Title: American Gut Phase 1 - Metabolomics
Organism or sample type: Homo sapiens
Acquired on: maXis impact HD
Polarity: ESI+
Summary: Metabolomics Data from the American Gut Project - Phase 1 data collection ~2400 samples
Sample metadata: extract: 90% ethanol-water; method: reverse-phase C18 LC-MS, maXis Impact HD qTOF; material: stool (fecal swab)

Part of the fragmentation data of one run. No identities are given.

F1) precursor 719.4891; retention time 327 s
very strong (over 60%): 357.278. medium (5 to 25%): 358.283 410.326 375.286 195.137 171.136 221.150 215.177 161.134 355.265 339.269. weak (up to 5%): 133.103.

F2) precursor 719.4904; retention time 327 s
very strong (over 60%): 357.278. medium (5 to 25%): 358.283 171.137 375.286 410.323 215.184 339.274 355.262 373.270 129.068 161.132 225.167 121.098 643.329.

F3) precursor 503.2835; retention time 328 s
very strong (over 60%): 503.285. medium (5 to 25%): 501.308 247.166 441.156. weak (up to 5%): 205.161 383.236 458.167 201.168 500.327 149.135 175.147 440.154 133.094 118.085.

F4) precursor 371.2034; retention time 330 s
very strong (over 60%): 371.203. medium (5 to 25%): 355.264 328.201 149.133 230.116 211.188. weak (up to 5%): 210.089 294.249 299.199 347.211 356.191 89.063 249.181 254.206.

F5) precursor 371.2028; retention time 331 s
very strong (over 60%): 371.203. weak (up to 5%): 328.206 185.053 81.035 335.094 123.110 330.768 149.094 347.168 369.138 172.013 201.156 109.105 246.991.

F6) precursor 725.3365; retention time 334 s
very strong (over 60%): 725.340. strong (25 to 60%): 665.312. medium (5 to 25%): 605.287 545.256 666.309 722.371 426.232 645.310 667.287 133.100 485.246 145.100 365.211 285.189.

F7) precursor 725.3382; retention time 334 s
very strong (over 60%): 725.341. medium (5 to 25%): 665.324 425.234 723.409 371.164 723.359 667.328 545.284 485.256 133.085 285.186 228.206 225.160 226.166.

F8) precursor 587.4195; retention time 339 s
very strong (over 60%): 199.169. strong (25 to 60%): 569.391. medium (5 to 25%): 587.419 200.173 570.395 133.086. weak (up to 5%): 89.060.

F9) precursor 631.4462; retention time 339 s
very strong (over 60%): 199.169. medium (5 to 25%): 631.445 613.417 200.173 133.086. weak (up to 5%): 89.060.

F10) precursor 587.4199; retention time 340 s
very strong (over 60%): 199.169. medium (5 to 25%): 569.390 587.419 200.173 570.393 133.086. weak (up to 5%): 89.060.

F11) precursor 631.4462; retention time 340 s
very strong (over 60%): 199.169. medium (5 to 25%): 631.446 200.173 613.416 89.060 133.085. weak (up to 5%): 614.420.

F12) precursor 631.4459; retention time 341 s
very strong (over 60%): 199.169. strong (25 to 60%): 631.446. medium (5 to 25%): 613.416 200.172 133.086 614.420 89.059.

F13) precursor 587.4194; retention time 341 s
very strong (over 60%): 199.169. medium (5 to 25%): 569.390 200.173 587.421. weak (up to 5%): 89.059 133.086 570.391.

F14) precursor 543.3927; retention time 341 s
very strong (over 60%): 199.169. medium (5 to 25%): 525.363 200.173 543.393 526.367. weak (up to 5%): 133.086.

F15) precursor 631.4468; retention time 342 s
very strong (over 60%): 199.169. medium (5 to 25%): 631.448 613.416 200.173 133.086 89.059. weak (up to 5%): 614.418.

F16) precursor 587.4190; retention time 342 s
very strong (over 60%): 199.169. medium (5 to 25%): 569.392 587.420 200.173. weak (up to 5%): 570.391 133.086 89.060.

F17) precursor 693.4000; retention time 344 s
very strong (over 60%): 693.403. medium (5 to 25%): 371.161 349.177 133.088. weak (up to 5%): 691.469 200.173 199.171 635.402 689.446 350.183 166.089 353.852 375.211 227.200.

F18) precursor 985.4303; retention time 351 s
very strong (over 60%): 985.428 983.449. medium (5 to 25%): 923.437 981.460 925.428 926.385 981.566 303.209 131.085 171.115 371.164 205.103 863.399 748.111.

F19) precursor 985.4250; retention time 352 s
very strong (over 60%): 985.427. strong (25 to 60%): 983.452. medium (5 to 25%): 925.420 169.104 923.413 183.122 926.405 685.339 385.173 982.465 865.382 981.468 116.936 247.159.

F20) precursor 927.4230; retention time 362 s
very strong (over 60%): 927.425. strong (25 to 60%): 925.441. medium (5 to 25%): 867.391 826.560 807.377 865.428 925.353 133.086 805.395 847.610 923.467 924.585 922.998 337.273.

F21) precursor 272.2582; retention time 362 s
very strong (over 60%): 272.260 230.249. medium (5 to 25%): 254.250 212.241 231.256 87.044 90.093 255.259 212.199 111.041 173.145. weak (up to 5%): 141.067 230.212 161.131.

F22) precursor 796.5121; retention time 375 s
very strong (over 60%): 796.512. weak (up to 5%): 793.481 793.979 227.200 792.560 228.204 133.085 794.476 595.329 793.561 177.112 89.060.

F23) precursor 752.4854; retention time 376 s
very strong (over 60%): 752.486. weak (up to 5%): 228.204 551.304 133.085 227.200 89.060 749.453 749.953 177.112 748.534.

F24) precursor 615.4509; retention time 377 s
very strong (over 60%): 227.201. medium (5 to 25%): 615.451 597.421 228.204 598.425 133.086. weak (up to 5%): 89.060.

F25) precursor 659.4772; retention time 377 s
very strong (over 60%): 227.201. medium (5 to 25%): 659.477 228.204 641.448 133.086 89.060.

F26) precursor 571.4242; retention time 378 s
very strong (over 60%): 227.201. medium (5 to 25%): 553.396 228.204 571.424 554.398. weak (up to 5%): 133.086.

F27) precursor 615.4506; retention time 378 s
very strong (over 60%): 227.200. medium (5 to 25%): 615.451 597.421 228.204 598.424 133.086. weak (up to 5%): 89.060.

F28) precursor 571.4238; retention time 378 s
very strong (over 60%): 227.200. medium (5 to 25%): 228.204 553.395 571.425.

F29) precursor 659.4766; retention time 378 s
very strong (over 60%): 227.200. medium (5 to 25%): 659.477 228.204 641.447 133.086. weak (up to 5%): 89.060.

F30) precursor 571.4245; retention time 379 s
very strong (over 60%): 227.201. medium (5 to 25%): 553.394 228.204 571.425 554.398. weak (up to 5%): 133.086.

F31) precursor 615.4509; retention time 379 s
very strong (over 60%): 227.201. medium (5 to 25%): 228.204 615.451 597.420 133.086. weak (up to 5%): 598.425 89.060.

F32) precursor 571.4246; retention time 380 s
very strong (over 60%): 227.201. medium (5 to 25%): 553.396 228.204 571.424 554.399. weak (up to 5%): 133.086.

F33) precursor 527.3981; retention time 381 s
very strong (over 60%): 227.201. medium (5 to 25%): 509.369 228.204 527.400 510.371.

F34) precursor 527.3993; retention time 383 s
very strong (over 60%): 227.200. medium (5 to 25%): 509.368 228.203 527.397 510.373. weak (up to 5%): 133.086.

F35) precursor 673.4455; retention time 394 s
very strong (over 60%): 673.448. medium (5 to 25%): 89.061 671.422 670.431 670.944 87.043 133.084 670.503 159.118 325.272 227.198 671.353. weak (up to 5%): 177.112 221.135.

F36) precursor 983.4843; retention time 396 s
very strong (over 60%): 983.491 981.500. medium (5 to 25%): 981.632 923.461 743.394 801.440 623.364 863.439 624.348 683.389 563.336 741.419 862.469 921.454.

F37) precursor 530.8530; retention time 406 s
very strong (over 60%): 255.232. strong (25 to 60%): 529.298. medium (5 to 25%): 256.232 133.086 522.335 231.210 530.848 188.102. weak (up to 5%): 89.059 522.845.

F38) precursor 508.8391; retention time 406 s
very strong (over 60%): 255.232. strong (25 to 60%): 227.200. medium (5 to 25%): 256.235 507.292 133.086 89.060 228.206 500.333 177.110 257.237. weak (up to 5%): 221.132 447.280 146.091 87.042.

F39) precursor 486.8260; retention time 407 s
very strong (over 60%): 255.232. medium (5 to 25%): 89.060 256.239 485.280 133.085 211.204. weak (up to 5%): 95.086.

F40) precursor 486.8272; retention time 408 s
very strong (over 60%): 255.232. medium (5 to 25%): 256.236 485.273 133.085 177.113 211.203 478.319.

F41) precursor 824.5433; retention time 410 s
very strong (over 60%): 824.544. weak (up to 5%): 255.231 820.589 256.236 595.330 821.596 257.238.

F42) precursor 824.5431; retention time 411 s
very strong (over 60%): 824.544. medium (5 to 25%): 255.232. weak (up to 5%): 256.236 820.590 821.594 595.329 257.239.

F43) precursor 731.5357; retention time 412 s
very strong (over 60%): 255.232. medium (5 to 25%): 256.235 731.535 713.507 133.085. weak (up to 5%): 89.059.

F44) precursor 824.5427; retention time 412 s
very strong (over 60%): 824.543. weak (up to 5%): 255.231 256.235 820.591 595.330.

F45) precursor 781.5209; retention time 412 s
very strong (over 60%): 779.513. medium (5 to 25%): 781.521.

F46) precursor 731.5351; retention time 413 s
very strong (over 60%): 255.232. strong (25 to 60%): 731.535. medium (5 to 25%): 256.235 713.505 89.060 133.085. weak (up to 5%): 714.507.

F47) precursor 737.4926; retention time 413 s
very strong (over 60%): 735.487. medium (5 to 25%): 737.493.

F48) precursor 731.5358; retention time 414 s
very strong (over 60%): 255.232. medium (5 to 25%): 731.536 256.235 713.506 133.086. weak (up to 5%): 89.060.

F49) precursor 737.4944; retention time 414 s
very strong (over 60%): 735.488. medium (5 to 25%): 737.494.

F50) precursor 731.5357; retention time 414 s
very strong (over 60%): 255.232. medium (5 to 25%): 256.236 731.536 713.506 133.086 89.060.

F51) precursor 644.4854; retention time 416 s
very strong (over 60%): 255.232. strong (25 to 60%): 642.480. medium (5 to 25%): 256.235 625.454. weak (up to 5%): 133.086 89.060.

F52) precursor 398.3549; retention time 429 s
very strong (over 60%): 309.281. strong (25 to 60%): 398.361. medium (5 to 25%): 396.341 310.281 299.175 307.256. weak (up to 5%): 265.125 85.100.

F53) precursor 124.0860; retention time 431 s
very strong (over 60%): 124.087. medium (5 to 25%): 107.061.

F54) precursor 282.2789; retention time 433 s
very strong (over 60%): 282.276. medium (5 to 25%): 243.231 170.164 240.236 86.102 183.179 125.135 149.131 248.242 114.095 242.284 107.084 191.180 241.880.

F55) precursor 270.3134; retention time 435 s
very strong (over 60%): 270.313. medium (5 to 25%): 228.227 151.135 158.103. weak (up to 5%): 193.018 81.071 229.231 180.089.

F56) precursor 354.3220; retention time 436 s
very strong (over 60%): 331.301. strong (25 to 60%): 313.292. medium (5 to 25%): 354.325 90.052 332.306 99.060 308.836 338.342 283.267 77.004 95.020 263.242 299.196 152.152.

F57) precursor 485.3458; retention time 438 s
very strong (over 60%): 485.346. medium (5 to 25%): 227.199 244.179 288.244 123.114 117.089 411.316 295.216. weak (up to 5%): 482.300 305.253 180.182 182.131 193.123 255.231.

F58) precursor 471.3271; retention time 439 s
very strong (over 60%): 471.332. medium (5 to 25%): 124.085 469.311 87.046 282.262 139.079 327.827 133.085 199.155 277.218 289.254 89.061 469.745 83.051.

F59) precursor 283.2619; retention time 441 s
very strong (over 60%): 283.265. medium (5 to 25%): 242.283 111.119 171.141 151.094 197.189 149.139 210.224 147.117 259.896 97.099 213.183 163.143 281.181.

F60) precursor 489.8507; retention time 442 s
very strong (over 60%): 283.263. medium (5 to 25%): 284.263 171.135 488.295 177.112. weak (up to 5%): 95.085 239.237 133.085.

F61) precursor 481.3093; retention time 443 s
very strong (over 60%): 481.308 283.263. medium (5 to 25%): 89.059 284.266 133.085 177.112 479.334 221.141 239.237. weak (up to 5%): 285.270.

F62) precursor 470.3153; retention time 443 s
very strong (over 60%): 283.264. medium (5 to 25%): 284.266 89.060 133.088 144.077 285.264. weak (up to 5%): 239.237 87.046 97.100 188.106.

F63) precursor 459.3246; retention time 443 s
very strong (over 60%): 283.262. medium (5 to 25%): 89.060 133.086 457.349 284.268 177.113 239.236 221.139. weak (up to 5%): 131.070.

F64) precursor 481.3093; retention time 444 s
very strong (over 60%): 481.307 283.263. medium (5 to 25%): 133.086 284.265 89.059 177.112. weak (up to 5%): 239.237 479.333.

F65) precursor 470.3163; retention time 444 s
very strong (over 60%): 283.264. medium (5 to 25%): 284.265 470.322 89.058 239.237. weak (up to 5%): 133.088 188.104.

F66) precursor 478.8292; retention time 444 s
very strong (over 60%): 283.262. medium (5 to 25%): 284.268 89.059 133.087 177.110. weak (up to 5%): 81.070 470.322.

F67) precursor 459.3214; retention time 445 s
very strong (over 60%): 283.263. medium (5 to 25%): 284.265 457.350 133.086 89.060 177.111 221.137. weak (up to 5%): 155.097 307.263.

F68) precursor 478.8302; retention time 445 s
very strong (over 60%): 283.264. medium (5 to 25%): 284.267 255.231 133.085 89.060 177.112 131.068 171.137. weak (up to 5%): 175.095.

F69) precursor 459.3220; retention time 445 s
very strong (over 60%): 283.263. strong (25 to 60%): 89.059. medium (5 to 25%): 284.268 177.113 133.085 457.351 239.235. weak (up to 5%): 155.101 87.043.

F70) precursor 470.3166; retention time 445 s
very strong (over 60%): 283.262. medium (5 to 25%): 284.268 95.086 470.317 166.092 239.232 377.214. weak (up to 5%): 467.539.

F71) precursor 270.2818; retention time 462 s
very strong (over 60%): 270.278. medium (5 to 25%): 253.169. weak (up to 5%): 82.071 237.149 88.078 156.146 127.150 182.032.

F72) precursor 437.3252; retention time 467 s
very strong (over 60%): 437.323. medium (5 to 25%): 98.985. weak (up to 5%): 89.059 85.102 299.299 287.170 435.372 239.073 107.078 183.120.

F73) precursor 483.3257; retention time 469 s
very strong (over 60%): 481.348.

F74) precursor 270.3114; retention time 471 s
very strong (over 60%): 266.903. strong (25 to 60%): 83.085 100.120 225.073.

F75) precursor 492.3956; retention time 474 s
very strong (over 60%): 311.296. medium (5 to 25%): 89.059 297.278 171.137 133.086 312.297 199.167 177.111 227.204 283.268 83.087 265.162. weak (up to 5%): 298.290.

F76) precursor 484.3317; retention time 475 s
very strong (over 60%): 311.294. medium (5 to 25%): 312.305 482.361 89.058 83.086 85.099 481.352 274.281 313.308 141.008 166.089 219.116 276.147. weak (up to 5%): 107.086.

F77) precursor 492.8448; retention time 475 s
very strong (over 60%): 311.294. strong (25 to 60%): 133.086. medium (5 to 25%): 312.299 89.059 177.113 297.280 199.166 171.137 221.140. weak (up to 5%): 227.201.

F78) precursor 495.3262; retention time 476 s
very strong (over 60%): 311.294 495.324. medium (5 to 25%): 133.086 312.298 89.060 177.114 221.141. weak (up to 5%): 95.085.

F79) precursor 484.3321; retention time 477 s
very strong (over 60%): 311.294. medium (5 to 25%): 312.298 267.268 481.357. weak (up to 5%): 133.084 166.086 89.060 313.296.

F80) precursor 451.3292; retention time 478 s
very strong (over 60%): 311.295. strong (25 to 60%): 89.058 133.086 312.298. medium (5 to 25%): 177.111 221.137 267.265 98.984 227.201 171.137 178.118 87.043. weak (up to 5%): 95.084 313.302.

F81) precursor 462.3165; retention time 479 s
very strong (over 60%): 311.292. strong (25 to 60%): 283.264. medium (5 to 25%): 312.293 81.071 89.060 284.269 133.085 267.271 227.204 85.103 171.140 313.305 177.109 117.090.

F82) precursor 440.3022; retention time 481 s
very strong (over 60%): 311.298 438.504 121.106. strong (25 to 60%): 89.058 166.090 313.294 116.075 153.085 267.276 395.247 268.270 423.342. medium (5 to 25%): 109.103.

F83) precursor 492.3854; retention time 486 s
very strong (over 60%): 311.297. strong (25 to 60%): 312.296. medium (5 to 25%): 283.262 191.096 107.086 103.071 457.347 83.076 175.132 254.122 259.250 277.220 433.205 227.197.

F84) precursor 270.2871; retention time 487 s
very strong (over 60%): 125.132 124.112 252.250 266.234 227.202 228.117.

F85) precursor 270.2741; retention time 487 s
very strong (over 60%): 226.261 175.091. strong (25 to 60%): 97.102 83.084 95.087.

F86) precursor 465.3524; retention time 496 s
very strong (over 60%): 312.298. strong (25 to 60%): 311.296. medium (5 to 25%): 465.353 313.301 243.167 133.084 421.352 201.102 246.095 87.044 447.407 177.115 256.242. weak (up to 5%): 89.060.

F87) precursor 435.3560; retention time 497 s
very strong (over 60%): 311.294 98.985. medium (5 to 25%): 312.296 417.355 179.004 133.093. weak (up to 5%): 433.295 283.260 161.130 242.902.

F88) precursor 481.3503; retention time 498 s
very strong (over 60%): 481.353. strong (25 to 60%): 311.295. medium (5 to 25%): 312.295 425.297 313.274 306.292 291.216 399.360 321.331 122.101 175.135. weak (up to 5%): 269.304 181.118 339.286.

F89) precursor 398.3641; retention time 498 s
very strong (over 60%): 398.362 309.278. strong (25 to 60%): 310.276. medium (5 to 25%): 311.290 322.194 148.121 396.418 339.341 396.454.

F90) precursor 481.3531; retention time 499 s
very strong (over 60%): 481.350. medium (5 to 25%): 478.312 136.839 329.708 362.216 197.992 227.136. weak (up to 5%): 320.309 312.311 442.329 298.275 445.324 99.083 313.305.

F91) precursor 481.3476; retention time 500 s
very strong (over 60%): 481.354. strong (25 to 60%): 87.046 227.201. medium (5 to 25%): 283.263 311.281 86.031 115.075 199.169 93.060 260.202 312.290 479.460 173.130 221.133.
